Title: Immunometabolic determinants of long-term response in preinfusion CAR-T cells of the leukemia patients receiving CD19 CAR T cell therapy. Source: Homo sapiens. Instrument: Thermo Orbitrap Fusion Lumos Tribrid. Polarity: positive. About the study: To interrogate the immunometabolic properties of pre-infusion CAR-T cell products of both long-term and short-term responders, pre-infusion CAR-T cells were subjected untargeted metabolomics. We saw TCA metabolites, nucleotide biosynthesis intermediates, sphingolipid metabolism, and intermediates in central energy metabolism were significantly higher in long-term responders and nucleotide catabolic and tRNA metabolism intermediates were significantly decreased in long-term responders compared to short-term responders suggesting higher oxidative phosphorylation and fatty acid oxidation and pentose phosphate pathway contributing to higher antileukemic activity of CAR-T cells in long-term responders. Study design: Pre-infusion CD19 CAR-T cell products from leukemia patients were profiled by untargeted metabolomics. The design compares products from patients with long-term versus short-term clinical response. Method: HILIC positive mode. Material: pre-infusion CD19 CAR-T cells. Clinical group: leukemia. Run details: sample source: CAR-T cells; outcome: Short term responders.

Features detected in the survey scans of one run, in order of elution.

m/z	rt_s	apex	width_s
404.0859	549	9.7e4	11
283.0456	549	1.2e5	10
124.0523	550	8.4e5	3
111.0552	550	2.9e5	76
310.0090	550	1.0e5	3
608.0889	550	1.1e6	4
335.0740	550	6.7e5	4
96.0443	550	4.9e5	9
630.0707	550	4.8e5	4
204.0866	550	4.6e5	4
138.0549	550	3.9e5	4
405.0096	550	1.9e5	4
357.0559	550	1.4e5	4
749.1071	550	9.5e4	5
258.1102	550	9.4e4	12
186.0762	551	2.9e5	4
144.0656	551	2.3e5	5
84.0807	551	1.7e5	8
652.0527	551	1.1e5	4
324.0065	551	1.0e5	10
147.1129	552	7.1e5	6
130.0862	552	3.8e5	7
426.9915	552	2.6e5	4
319.0725	552	1.6e5	6
246.1562	552	1.1e6	5
447.0678	552	8.8e5	4
482.1981	552	3.8e5	4
324.0593	553	1.0e6	5
346.0411	553	4.7e5	4
112.0505	553	4.0e5	6
110.0712	553	1.2e5	34
178.2844	553	2.0e5	3
164.0083	554	4.4e5	18
428.0368	554	3.7e5	15
283.0190	554	3.1e5	6
365.0493	554	1.4e5	4
225.0161	554	1.4e5	4
127.0390	554	1.4e5	5
345.9884	554	1.2e5	15
156.0768	554	4.3e5	16
165.0509	554	2.7e5	24
615.1543	554	2.0e5	4
338.0766	554	1.1e5	5
242.6421	555	2.2e5	4
322.0705	555	2.0e5	3
133.0971	555	1.6e5	7
262.9070	555	2.8e5	7
324.9283	555	2.4e5	8
185.9903	555	1.7e5	7
104.9923	555	1.6e5	37
283.9673	555	1.2e5	9
344.0588	555	1.0e5	4
142.9481	556	5.0e5	10
391.8843	556	1.0e5	35
380.8582	556	9.8e4	9
83.0603	557	4.4e5	5
277.1031	558	1.1e6	4
289.9807	558	4.0e5	50
387.9575	558	1.7e5	36
346.9308	558	1.5e5	36
430.8619	558	1.1e5	11
288.2534	559	2.1e5	61
212.0431	559	9.4e4	5
96.0443	559	3.7e5	4
584.0886	560	5.5e5	4
589.0441	560	3.9e5	4
426.9914	560	3.6e5	4
422.0362	560	1.9e5	5
611.0259	560	1.5e5	4
280.9643	560	1.4e5	22
86.0964	560	9.9e4	25
142.9386	561	2.7e5	5
302.9464	561	1.6e5	14
283.9577	561	1.1e5	6
83.0603	561	4.5e5	4
184.0635	561	1.5e5	7
286.0872	561	1.3e5	16
326.0046	561	1.2e5	6
262.8881	561	1.1e5	4
236.9475	561	9.6e4	5
87.0917	562	5.1e5	4
304.0227	562	1.0e5	6
122.0964	562	8.2e5	29
356.0759	562	1.5e5	4
184.0831	562	1.5e5	15
262.8976	562	1.0e5	7
96.0443	563	4.1e5	3
444.0317	564	2.3e5	4
124.9998	564	1.3e5	19
201.9962	564	9.4e4	14
83.0603	565	4.7e5	19
206.0553	565	6.8e5	19
90.0913	566	4.4e5	22
96.0443	566	4.2e5	6
340.0810	566	1.8e5	3
291.1301	566	2.0e5	4
129.1022	567	3.5e5	6
399.1445	567	2.4e5	12
291.9762	567	1.5e5	55
430.8620	567	9.4e4	21
304.0325	568	1.3e5	14
184.0813	568	1.2e5	14
350.8578	568	1.6e5	32
326.0143	569	1.6e5	13
178.2842	569	1.3e5	3
96.0443	572	3.9e5	3
406.1457	573	9.5e4	4
122.0964	573	8.4e5	5
87.0917	573	5.7e5	16
444.0318	574	1.4e5	4
236.9983	574	1.4e5	21
466.8897	574	9.2e4	21
293.9076	574	4.1e5	35
295.9030	574	1.8e5	36
332.8851	574	1.6e5	24
368.9129	574	1.2e5	21
372.8397	574	1.0e5	20
315.8896	574	9.6e4	21
640.0452	575	2.1e5	4
354.8670	575	1.3e5	18
236.9572	576	4.7e5	84
427.0952	577	9.5e4	4
130.1590	578	7.6e5	4
96.0443	578	4.6e5	9
262.9070	578	2.5e5	21
137.0709	578	1.5e5	20
122.0965	579	8.7e5	4
275.9347	579	3.2e5	26
90.0913	580	4.3e5	2
405.0096	580	2.6e5	4
87.0917	580	5.6e5	3
202.9942	581	2.6e5	122
177.9578	581	1.4e5	20
218.9843	582	3.0e5	34
122.0965	584	8.9e5	16
436.8664	584	9.7e4	26
83.0603	585	4.0e5	7
87.0917	586	5.8e5	8
414.8846	586	2.0e5	25
167.0549	586	1.4e5	3
338.8895	586	1.0e5	31
275.0249	587	2.4e5	24
259.9571	587	9.2e5	24
138.0274	587	2.7e5	21
420.9302	587	2.1e5	14
205.0040	587	2.0e5	29
204.0076	587	1.4e5	17
221.0174	587	1.1e5	19
477.8800	587	9.4e4	17
123.0553	588	9.1e5	41
357.9342	588	3.3e5	26
261.9547	588	1.4e5	19
346.0197	588	1.1e5	17
282.0137	588	4.0e5	20
240.0120	588	2.7e5	22
193.0640	588	9.9e4	88
203.0066	589	1.1e6	22
166.0546	589	3.3e5	20
165.0009	589	1.8e5	21
316.9075	589	1.6e5	25
324.0153	589	1.4e5	23
334.9182	589	9.9e4	24
340.9630	589	9.4e4	19
266.0361	589	8.8e5	15
202.0562	589	4.6e5	19
96.0443	589	4.3e5	8
300.9844	589	2.3e5	19
185.0465	589	2.3e5	18
143.0384	589	1.4e5	19
337.9422	589	1.3e5	21
185.0591	589	1.3e5	18
344.9684	589	1.2e5	15
307.0628	590	7.1e5	13
345.0184	590	4.1e5	15
159.9700	590	3.9e5	124
301.9827	590	3.3e5	17
322.0026	590	2.8e5	15
202.0001	590	2.6e5	58
267.0478	590	2.5e5	14
382.9743	590	2.4e5	16
379.9161	590	1.9e5	31
282.9885	590	1.5e5	20
304.9932	590	1.0e5	14
284.0467	590	6.1e5	15
144.0325	590	5.5e5	19
98.0712	590	3.2e5	3
277.9677	590	2.5e5	23
319.9695	590	1.8e5	18
247.0041	590	1.6e5	23
168.0517	590	1.4e5	18
347.0160	590	1.0e5	14
368.0330	590	1.0e5	10
183.0616	591	7.3e5	21
299.9866	591	6.3e5	19
137.0651	591	3.0e5	108
123.0404	591	2.8e5	19
359.9585	591	1.3e5	15
178.2846	591	1.0e5	11
74.0964	592	7.9e5	3
303.9920	592	3.0e5	15
307.0128	592	1.9e5	13
160.0455	592	3.2e5	18
186.0431	592	3.2e5	21
125.0251	592	3.1e5	18
243.9834	592	2.9e5	27
179.9908	592	2.1e5	20
268.0337	593	2.4e5	15
165.0590	593	1.1e5	8
223.9989	593	3.3e5	21
161.9799	593	9.9e4	12
281.9391	594	2.7e5	26
98.0712	594	2.4e5	4
260.9580	594	1.3e5	23
341.9477	594	1.2e5	16
220.9673	594	1.6e5	19
87.0917	595	6.3e5	6
90.0913	598	4.6e5	16
125.0710	598	3.5e5	94
115.0865	598	9.4e5	56
74.0964	598	7.7e5	32
87.0916	598	6.4e5	3
177.9808	600	1.9e5	112
312.9809	600	1.3e5	19
122.0964	601	8.7e5	3
157.9746	601	9.9e5	127
200.0046	601	3.3e5	121
87.0917	602	6.3e5	5
122.0964	603	8.9e5	4
90.0913	603	4.7e5	7
139.9879	604	7.7e5	86
238.9526	604	1.8e5	79
175.9853	605	4.4e5	121
122.0964	606	8.6e5	3
90.0913	606	4.8e5	4
83.0603	608	4.1e5	5
98.0713	609	2.7e5	3
122.0965	611	8.9e5	4
83.0603	612	4.1e5	5
122.0965	616	9.5e5	5
98.0712	616	9.1e5	2
96.0443	616	4.5e5	2
124.0869	616	4.2e5	5
104.0706	616	3.4e5	44
90.0913	617	5.2e5	4
96.0443	618	4.2e5	4
201.9964	618	1.0e5	6
371.1013	619	1.5e5	171
115.0865	620	1.0e6	14
90.0913	622	5.2e5	3
95.0603	622	2.8e5	189
130.1590	622	6.0e5	19
125.0709	622	3.9e5	37
129.1022	623	4.7e5	47
115.0865	624	1.0e6	3
113.0709	624	3.6e5	134
143.0816	624	3.0e5	121
137.0709	624	1.6e5	55
96.0443	625	5.0e5	10
149.0234	625	1.2e5	103
163.1329	628	1.4e5	127
536.1653	628	7.4e5	436
539.1638	628	9.6e4	121
462.1468	628	9.2e4	59
74.0964	629	5.4e5	8
90.0913	629	5.0e5	6
113.0709	629	3.9e5	8
104.0706	629	3.6e5	15
115.0865	630	1.0e6	4
118.0862	631	1.2e6	11
96.0443	632	4.6e5	4
100.0631	632	1.3e5	3
140.0818	632	1.1e5	28
197.1034	632	9.5e4	4
90.0913	635	4.9e5	3
96.0443	638	4.7e5	4
74.0964	638	4.7e5	3
163.9684	639	2.3e5	39
175.0012	639	2.0e5	119
129.1022	640	5.0e5	6
242.9826	640	2.4e5	102
96.0443	641	5.3e5	4
122.0964	641	9.5e5	8
90.0913	642	5.4e5	7
74.0964	642	5.2e5	3
115.0865	642	1.1e6	8
342.9991	642	1.4e5	116
139.9879	643	7.3e5	41
204.9947	643	2.0e5	41
165.9653	643	1.4e5	28
206.9919	643	9.8e4	29
154.9774	644	3.8e5	89
99.0553	644	3.0e5	148
371.3156	644	1.4e5	156
98.0712	645	1.1e6	5
122.0964	645	1.0e6	3
74.0964	645	5.7e5	4
96.0443	645	5.3e5	4
104.0706	646	3.8e5	15
83.0603	648	4.3e5	14
129.1022	649	5.3e5	6
96.0443	650	5.8e5	5
124.0869	651	1.0e6	2
126.1026	651	1.2e5	5
90.0913	652	8.2e5	5
96.0443	652	6.9e5	3
327.0083	652	4.4e5	159
280.9543	652	1.1e5	22
122.0965	653	1.2e6	9
74.0964	653	6.6e5	7
104.0706	653	4.4e5	5
236.9983	653	1.0e5	31
113.0709	654	4.7e5	21
104.9923	654	2.5e5	4
217.1050	654	1.4e5	9
124.0869	654	1.0e6	2
90.0913	654	8.4e5	2
113.0709	656	4.9e5	3
104.0706	656	4.9e5	4
95.0603	656	3.6e5	28
196.0040	656	2.1e5	74
331.0025	657	1.4e5	114
86.0600	658	3.5e5	42
329.0054	659	4.4e5	159
99.0552	659	4.0e5	9
88.0757	659	3.5e5	47
74.0964	660	6.8e5	17
130.1590	661	7.6e5	32
83.0603	661	5.9e5	12
106.0732	661	9.6e4	48
126.1365	662	4.1e5	108
113.0709	664	5.8e5	3
95.0603	665	4.9e5	14
110.0600	665	3.0e5	35
83.0603	666	6.4e5	6
189.1235	667	1.7e5	60
89.0709	667	1.4e5	59
170.0812	667	1.0e5	61
116.0899	668	1.2e5	50
146.1370	668	1.1e5	41
94.0651	669	1.5e5	53
108.0807	669	9.7e4	66
126.0550	670	7.2e5	61
99.0553	670	4.5e5	15
157.0972	670	3.7e5	73
114.0661	670	3.0e5	101
112.0757	670	1.7e5	61
108.0444	670	9.8e4	57
537.1660	671	3.4e5	431
174.0761	671	1.3e5	52
152.0819	671	1.2e5	61
202.1075	671	1.1e5	50
113.0709	672	6.4e5	10
95.0603	672	5.7e5	3
132.1019	672	4.9e5	51
86.0600	672	4.6e5	45
97.0760	672	3.8e5	74
181.0973	672	1.2e5	61
129.1022	673	9.9e5	55
83.0603	673	6.9e5	9
145.0972	674	7.9e5	60
135.0553	674	1.8e5	57
102.0549	675	2.3e5	60
134.0713	675	1.4e5	60
74.0964	675	6.8e5	21
111.0553	675	5.6e5	55
110.0712	675	1.2e5	55
199.1693	675	1.2e5	69
90.0549	675	9.6e4	57
153.0659	676	1.6e5	57
101.1073	677	6.0e5	31
158.9725	677	1.9e5	83
158.9964	677	9.2e4	31
100.0393	677	1.3e5	58
147.1129	678	3.7e5	58
95.0603	678	5.5e5	8
143.0816	678	4.8e5	79
215.1391	678	3.1e5	51
102.0913	678	1.5e5	68
157.1336	679	1.4e5	38
101.1073	679	6.3e5	2
85.0760	679	3.7e5	46
74.0600	679	2.6e5	56
113.0709	680	6.3e5	5
187.1078	680	4.9e5	61
116.0706	680	2.4e5	73
141.0658	680	2.4e5	75
174.1318	680	1.8e5	47
161.0920	680	1.6e5	68
126.1026	680	1.3e5	42
138.0661	680	1.2e5	60
215.1027	680	1.2e5	78
182.0925	680	1.1e5	28
123.0917	680	1.0e5	43
112.0393	680	9.3e4	49
124.0869	680	1.0e6	4
99.0552	680	4.9e5	7
149.0710	680	2.4e5	58
140.0818	680	2.4e5	19
197.1034	680	1.9e5	10
126.0662	680	1.5e5	61
